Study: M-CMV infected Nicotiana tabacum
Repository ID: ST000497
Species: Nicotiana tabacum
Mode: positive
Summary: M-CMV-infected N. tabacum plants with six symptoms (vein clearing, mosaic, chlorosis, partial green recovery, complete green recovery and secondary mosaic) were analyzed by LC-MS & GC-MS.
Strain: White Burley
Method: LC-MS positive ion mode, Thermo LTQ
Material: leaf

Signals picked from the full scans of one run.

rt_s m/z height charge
277 298.4 2.2e4 -
278 439.3 2.8e4 -
278 424.3 2.4e4 -
278 282.3 1.7e4 -
278 429.4 1.3e4 -
278 216.2 4.0e4 -
278 144.1 1.5e4 -
278 238.2 1.0e4 -
278 968.0 2.9e4 -
278 386.3 2.7e4 -
278 563.3 2.0e4 -
278 387.4 2.0e4 -
278 371.3 2.0e4 -
278 327.4 1.4e4 -
278 504.2 9.7e3 -
279 391.2 5.1e4 1
279 388.3 4.2e4 -
279 395.4 2.9e4 -
279 373.3 2.6e4 -
279 393.4 1.8e4 -
279 396.5 1.4e4 -
279 524.4 1.3e4 -
279 520.2 1.1e4 -
279 795.0 1.1e4 -
279 256.1 2.8e4 -
279 218.1 2.1e4 -
279 636.2 2.1e4 1
279 261.3 2.0e4 -
279 325.3 1.5e4 -
279 658.7 1.4e4 1
279 320.3 1.3e4 -
279 537.3 1.1e4 -
279 650.5 1.0e4 1
279 580.3 9.5e3 -
279 815.7 9.5e3 -
280 442.3 1.9e4 -
280 192.2 1.4e4 -
280 649.6 1.4e4 -
280 586.4 1.2e4 -
280 734.3 9.4e3 -
